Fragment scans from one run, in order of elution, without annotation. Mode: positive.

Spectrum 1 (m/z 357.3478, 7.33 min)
strong (>30%): 60.084 117.068 122.068 137.137
medium (5-30%): 43.057 43.062 69.072 73.048 80.056 85.099

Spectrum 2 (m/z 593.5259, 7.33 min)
strong (>30%): 296.258
medium (5-30%): 121.101 127.109 279.232 280.265 281.241 281.260 298.274
weak (<5%): 83.084 123.117 147.116 149.141 153.128 163.161 177.166 198.189 233.224 233.235 245.228 263.237 279.252

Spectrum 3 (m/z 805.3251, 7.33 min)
strong (>30%): 296.254 367.159 435.175 549.142 749.270 787.289 787.345 787.511
medium (5-30%): 178.996 257.184 295.060 330.328 365.103 379.119 435.185
weak (<5%): 151.072

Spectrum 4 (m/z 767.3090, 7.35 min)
strong (>30%): 287.093 343.159 735.275
medium (5-30%): 137.061 179.078 205.091 265.081 280.262 287.106 337.243 351.121 365.140 381.117 395.188 413.158 425.158 469.253 471.109 491.131 543.171 667.265 679.216 679.236 711.251 711.280 735.225 735.340 767.314
weak (<5%): 85.066 167.071 191.071 251.126 292.101 299.085 395.154 411.143

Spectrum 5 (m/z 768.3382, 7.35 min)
strong (>30%): 663.218 719.283 751.313
medium (5-30%): 287.092 343.155 344.156 365.139 477.154 491.176 559.221 650.216 681.230 681.265 683.230 719.256 719.314 736.258 736.287 768.343
weak (<5%): 137.025 181.092 288.104 330.163 343.147 383.138 395.147 545.225 651.232 695.235 736.320

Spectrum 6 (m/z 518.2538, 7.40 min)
strong (>30%): 80.051 151.076 233.082 383.149 439.215
medium (5-30%): 149.061 177.060 203.104 205.125 219.063 297.072 353.143 439.250
weak (<5%): 79.056 133.071 145.099 207.105 238.112 439.185 500.317

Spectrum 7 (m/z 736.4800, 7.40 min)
strong (>30%): 280.263 298.273 383.147 439.208 681.238
medium (5-30%): 151.074 198.185 233.082 245.223 263.236 281.250 297.258 298.221 461.190 680.226 718.451 736.479
weak (<5%): 80.052 95.084 97.102 109.102 137.136 175.151 177.060 179.179 181.159 184.171 197.154 203.104 205.118 214.180 235.094 298.211 384.154 439.183 440.193

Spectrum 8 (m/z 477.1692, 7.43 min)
strong (>30%): 477.162
medium (5-30%): 272.039

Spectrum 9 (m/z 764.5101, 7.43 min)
strong (>30%): 308.297 383.153 439.214
medium (5-30%): 151.072 203.115 233.080 273.260 280.263 291.278 467.342 709.258
weak (<5%): 128.110 169.163 198.182 205.118 233.096 291.261 308.237 325.236 326.298 326.309

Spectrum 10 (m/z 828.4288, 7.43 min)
strong (>30%): 181.088 390.231 439.209
medium (5-30%): 107.048 133.067 163.075 207.103 249.145 313.138 331.162 353.273 355.289 373.206 373.303 373.324 383.148 383.165
weak (<5%): 105.072 121.066 147.085 173.101 189.094 223.129 223.140 237.099 267.166 353.259 354.281 355.199 373.182 440.211 441.202 755.290 765.327

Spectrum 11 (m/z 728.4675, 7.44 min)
strong (>30%): 383.151 439.214 728.471
medium (5-30%): 203.108 233.080 384.153 440.211 462.195 693.417 710.397 710.487
weak (<5%): 119.087 133.100 151.076 290.266 301.227 349.211 349.247 383.288 385.162 461.189 657.434 675.444 675.516 693.356 693.523 711.249

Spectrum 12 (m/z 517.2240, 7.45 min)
strong (>30%): 167.070 269.080 461.163
medium (5-30%): 235.133 238.093 238.112 295.093 445.403 447.128 449.143 449.162 449.182 517.226
weak (<5%): 193.076

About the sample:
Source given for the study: unidentified soil organisms
Instrument: TripleTOF 5600
This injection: method: positive mode, TripleTOF 5600; material: soil
Dataset: Nitrogen deposition soil samples
Keywords: untargeted soil metabolomics
